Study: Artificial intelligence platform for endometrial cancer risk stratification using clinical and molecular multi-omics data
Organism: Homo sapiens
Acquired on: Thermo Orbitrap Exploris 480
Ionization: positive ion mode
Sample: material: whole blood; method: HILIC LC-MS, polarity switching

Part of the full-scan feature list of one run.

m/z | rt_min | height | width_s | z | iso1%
600.467 | 0.67 | 1.2e8 | 3 | 1 | 35
216.196 | 0.67 | 3.6e7 | 3 | 1 | 13
198.185 | 0.67 | 2.3e7 | 3 | 1 | 13
74.096 | 0.67 | 2.2e7 | 8 | - | -
675.530 | 0.67 | 1.5e7 | 2 | 1 | 38
181.159 | 0.67 | 1.3e7 | 3 | 1 | 14
586.452 | 0.67 | 1.1e7 | 3 | 1 | 29
583.441 | 0.67 | 8.6e6 | 3 | 1 | 34
431.206 | 0.67 | 7.6e6 | 3 | - | -
281.227 | 0.67 | 6.8e6 | 3 | - | -
672.525 | 0.68 | 3.0e7 | 3 | - | -
658.509 | 0.68 | 2.9e7 | 3 | 1 | 37
338.269 | 0.68 | 2.6e7 | 3 | 1 | 20
352.248 | 0.68 | 9.0e6 | 3 | 1 | 21
156.138 | 0.68 | 7.8e6 | 3 | - | -
644.494 | 0.69 | 1.3e8 | 3 | 1 | 36
288.253 | 0.69 | 2.0e7 | 3 | 1 | 15
186.112 | 0.69 | 7.9e6 | 3 | - | -
336.253 | 0.69 | 6.9e6 | 3 | - | -
627.467 | 0.69 | 6.6e6 | 2 | - | -
730.567 | 0.69 | 6.6e6 | 3 | 1 | 33
174.079 | 0.69 | 6.4e6 | 3 | - | -
716.551 | 0.70 | 3.2e7 | 3 | 1 | 45
452.384 | 0.70 | 1.0e7 | 3 | 1 | 28
630.478 | 0.70 | 8.8e6 | 3 | 1 | 36
616.463 | 0.70 | 6.8e6 | 3 | - | -
688.520 | 0.71 | 1.1e8 | 3 | 1 | 40
702.536 | 0.71 | 2.5e7 | 3 | 1 | 37
363.216 | 0.71 | 1.7e7 | 3 | - | -
760.578 | 0.72 | 2.9e7 | 3 | - | -
143.118 | 0.72 | 1.1e7 | 3 | - | -
301.118 | 0.72 | 8.2e6 | 3 | - | -
674.504 | 0.72 | 7.6e6 | 3 | - | -
732.546 | 0.73 | 7.5e7 | 3 | 1 | 42
439.164 | 0.73 | 3.4e7 | 3 | - | -
421.154 | 0.73 | 1.7e7 | 3 | - | -
746.562 | 0.73 | 1.7e7 | 3 | 1 | 43
804.604 | 0.73 | 1.6e7 | 2 | - | -
405.373 | 0.73 | 1.1e7 | 3 | 1 | 34
413.305 | 0.73 | 1.0e7 | 2 | - | -
207.092 | 0.73 | 7.0e6 | 3 | - | -
299.139 | 0.74 | 6.7e7 | 3 | 1 | 18
585.269 | 0.74 | 3.0e7 | 3 | 1 | 35
307.227 | 0.74 | 2.6e7 | 2 | - | -
584.262 | 0.74 | 2.2e7 | 3 | - | -
289.216 | 0.74 | 8.5e6 | 2 | - | -
279.232 | 0.76 | 4.2e7 | 3 | - | -
559.472 | 0.76 | 2.8e7 | 4 | - | -
577.482 | 0.76 | 2.7e7 | 4 | - | -
557.456 | 0.76 | 2.2e7 | 4 | - | -
575.467 | 0.76 | 2.1e7 | 4 | - | -
834.599 | 0.77 | 1.2e8 | 3 | 1 | 50
794.605 | 0.77 | 9.6e7 | 3 | 1 | 47
832.584 | 0.77 | 8.8e7 | 3 | 1 | 47
290.269 | 0.77 | 8.2e7 | 2 | - | -
792.590 | 0.77 | 5.1e7 | 3 | 1 | 48
302.305 | 0.77 | 3.7e7 | 2 | 1 | 9
346.331 | 0.77 | 7.9e6 | 3 | - | -
330.336 | 0.77 | 6.5e6 | 3 | - | -
758.568 | 0.78 | 1.8e9 | 3 | 1 | 46
782.568 | 0.78 | 1.5e9 | 3 | 1 | 49
806.568 | 0.78 | 9.4e8 | 3 | 1 | 52
784.582 | 0.78 | 6.0e8 | 3 | 1 | 44
786.599 | 0.78 | 2.8e8 | 3 | - | -
810.599 | 0.78 | 2.7e8 | 3 | 1 | 48
780.552 | 0.78 | 1.7e8 | 3 | - | -
184.073 | 0.78 | 1.6e8 | 3 | - | -
768.590 | 0.78 | 6.8e7 | 3 | 1 | 49
766.574 | 0.78 | 5.6e7 | 3 | 1 | 50
804.551 | 0.78 | 5.4e7 | 3 | - | -
830.568 | 0.78 | 3.6e7 | 3 | 1 | 49
730.537 | 0.78 | 3.4e7 | 2 | 1 | 47
100.076 | 0.78 | 2.9e7 | 5 | - | -
818.605 | 0.78 | 2.2e7 | 3 | 1 | 69
796.622 | 0.78 | 1.6e7 | 3 | - | -
796.524 | 0.78 | 1.6e7 | 2 | 1 | 40
744.552 | 0.78 | 1.2e7 | 4 | - | -
789.612 | 0.78 | 9.3e6 | 2 | - | -
820.524 | 0.78 | 7.1e6 | 3 | - | -
262.238 | 0.79 | 7.6e6 | 3 | - | -
774.561 | 0.79 | 7.3e6 | 3 | - | -
274.274 | 0.80 | 1.3e8 | 4 | 1 | 16
123.055 | 0.81 | 3.6e7 | 13 | 1 | 7
318.300 | 0.82 | 3.0e7 | 4 | 1 | 22
74.096 | 0.83 | 1.6e7 | 5 | - | -
195.123 | 0.83 | 1.5e7 | 7 | 1 | 11
217.105 | 0.83 | 8.8e6 | 5 | - | -
246.243 | 0.85 | 1.7e7 | 3 | - | -
100.076 | 0.89 | 3.4e7 | 7 | 1 | 7
239.149 | 0.90 | 1.1e7 | 14 | - | -
290.269 | 0.92 | 9.0e7 | 4 | 1 | 17
74.096 | 0.93 | 1.8e7 | 5 | - | -
299.139 | 0.93 | 1.1e7 | 9 | 1 | 21
283.175 | 0.95 | 9.9e6 | 16 | 1 | 13
275.049 | 0.95 | 6.6e6 | 4 | 1 | 16
302.305 | 0.97 | 1.3e7 | 7 | 1 | 18
559.472 | 0.97 | 7.2e6 | 28 | 1 | 38
274.274 | 1.00 | 7.1e7 | 7 | 1 | 18
577.482 | 1.00 | 9.0e6 | 24 | 1 | 41
279.232 | 1.00 | 7.7e6 | 37 | - | -
74.097 | 1.02 | 1.8e7 | 5 | - | -
185.129 | 1.06 | 3.6e7 | 17 | 1 | 11
74.096 | 1.06 | 1.9e7 | 3 | - | -
246.243 | 1.06 | 1.2e7 | 9 | 1 | 16
126.091 | 1.06 | 1.0e7 | 16 | - | -
262.238 | 1.08 | 1.0e7 | 5 | 1 | 12
318.300 | 1.12 | 1.4e7 | 14 | 1 | 19
304.300 | 1.12 | 8.2e6 | 7 | 1 | 26
74.097 | 1.15 | 1.9e7 | 8 | - | -
153.066 | 1.23 | 3.8e7 | 16 | 1 | 9
154.050 | 1.25 | 1.2e7 | 12 | 1 | 9
290.269 | 1.31 | 5.2e7 | 15 | 1 | 18
854.569 | 1.31 | 7.5e6 | 13 | 1 | 64
74.096 | 1.34 | 1.9e7 | 4 | - | -
792.589 | 1.35 | 1.7e7 | 24 | 1 | 47
74.096 | 1.40 | 2.0e7 | 5 | - | -
818.605 | 1.40 | 1.5e7 | 13 | 1 | 51
790.574 | 1.40 | 1.1e7 | 12 | 1 | 51
362.151 | 1.42 | 2.0e8 | 19 | 1 | 20
318.161 | 1.42 | 2.0e7 | 18 | 1 | 17
766.574 | 1.44 | 2.8e7 | 12 | 1 | 47
820.622 | 1.44 | 6.3e6 | 15 | 1 | 50
834.599 | 1.50 | 7.0e7 | 12 | 1 | 52
832.584 | 1.50 | 4.6e7 | 12 | 1 | 54
830.568 | 1.50 | 2.1e7 | 15 | 1 | 49
74.096 | 1.50 | 1.8e7 | 7 | - | -
262.238 | 1.50 | 8.1e6 | 17 | - | -
794.605 | 1.52 | 4.2e7 | 13 | 1 | 52
810.599 | 1.56 | 9.6e7 | 15 | 1 | 51
828.551 | 1.59 | 1.2e7 | 18 | - | -
89.619 | 1.59 | 1.2e7 | 5 | - | -
89.731 | 1.59 | 6.8e6 | 3 | - | -
74.096 | 1.61 | 2.0e7 | 6 | - | -
844.524 | 1.61 | 1.2e7 | 16 | 1 | 53
808.582 | 1.63 | 1.4e8 | 20 | 1 | 41
806.569 | 1.65 | 4.4e8 | 14 | 1 | 53
74.096 | 1.65 | 1.9e7 | 2 | - | -
89.619 | 1.65 | 1.6e7 | 10 | - | -
89.731 | 1.66 | 9.1e6 | 5 | - | -
829.554 | 1.66 | 6.5e6 | 18 | - | -
111.055 | 1.67 | 1.5e7 | 6 | - | -
86.953 | 1.68 | 1.3e7 | 5 | - | -
768.590 | 1.69 | 2.2e7 | 17 | 1 | 47
86.953 | 1.72 | 1.7e7 | 3 | - | -
804.552 | 1.74 | 2.4e7 | 25 | 1 | 52
782.569 | 1.77 | 4.4e8 | 22 | 1 | 50
86.953 | 1.77 | 1.6e7 | 3 | - | -
87.064 | 1.77 | 8.7e6 | 17 | - | -
821.528 | 1.77 | 6.3e6 | 23 | - | -
813.616 | 1.80 | 6.6e6 | 27 | 1 | 32
780.552 | 1.81 | 5.6e7 | 36 | 1 | 47
742.574 | 1.83 | 6.7e6 | 15 | 1 | 46
74.097 | 1.86 | 2.3e7 | 4 | - | -
820.525 | 1.86 | 1.2e7 | 24 | - | -
86.953 | 1.90 | 1.2e7 | 9 | - | -
87.177 | 1.95 | 7.4e6 | 9 | - | -
822.539 | 1.95 | 7.2e6 | 15 | 1 | 52
111.055 | 1.96 | 1.6e7 | 4 | 1 | 8
784.583 | 1.98 | 2.2e8 | 18 | 1 | 48
786.599 | 1.98 | 1.2e8 | 17 | 1 | 45
230.248 | 1.99 | 1.4e7 | 19 | - | -
226.180 | 2.03 | 2.0e7 | 10 | 1 | 14
111.055 | 2.04 | 1.5e7 | 11 | - | -
171.149 | 2.06 | 1.3e7 | 9 | - | -
84.286 | 2.07 | 1.8e7 | 5 | - | -
84.397 | 2.07 | 8.6e6 | 5 | - | -
772.583 | 2.09 | 6.9e6 | 15 | - | -
74.096 | 2.10 | 2.2e7 | 14 | - | -
758.568 | 2.14 | 8.4e8 | 15 | 1 | 47
756.553 | 2.14 | 5.8e7 | 17 | 1 | 45
84.286 | 2.14 | 3.3e7 | 10 | - | -
796.525 | 2.14 | 2.1e7 | 18 | - | -
84.397 | 2.14 | 1.5e7 | 5 | - | -
184.073 | 2.19 | 2.4e7 | 43 | - | -
84.397 | 2.19 | 1.4e7 | 3 | - | -
797.528 | 2.20 | 1.0e7 | 17 | 1 | 43
111.055 | 2.23 | 1.4e7 | 9 | - | -
84.286 | 2.28 | 1.8e7 | 5 | - | -
732.553 | 2.29 | 2.5e7 | 10 | 1 | 39
744.553 | 2.30 | 9.6e6 | 11 | 1 | 44
730.538 | 2.31 | 2.5e7 | 9 | 1 | 43
74.096 | 2.44 | 1.5e7 | 7 | - | -
111.055 | 2.51 | 8.5e6 | 11 | - | -
230.248 | 2.54 | 1.2e7 | 5 | 1 | 16
184.064 | 2.54 | 1.0e7 | 11 | 1 | 9
89.619 | 2.55 | 8.3e6 | 4 | - | -
854.568 | 2.55 | 8.2e6 | 11 | 1 | 54
86.953 | 2.56 | 9.3e6 | 4 | - | -
816.589 | 2.56 | 6.5e6 | 13 | 1 | 48
426.358 | 2.57 | 1.6e7 | 17 | 1 | 29
856.583 | 2.57 | 6.5e6 | 10 | 1 | 54
766.574 | 2.59 | 4.2e7 | 9 | 1 | 49
792.590 | 2.59 | 3.1e7 | 11 | - | -
818.605 | 2.59 | 1.8e7 | 9 | 1 | 55
790.574 | 2.59 | 1.5e7 | 9 | 1 | 53
820.624 | 2.59 | 9.8e6 | 9 | - | -
102.128 | 2.60 | 1.3e7 | 62 | 1 | 7
150.112 | 2.61 | 1.6e7 | 12 | 1 | 7
89.619 | 2.62 | 2.1e7 | 3 | - | -
810.599 | 2.64 | 2.5e8 | 9 | 1 | 48
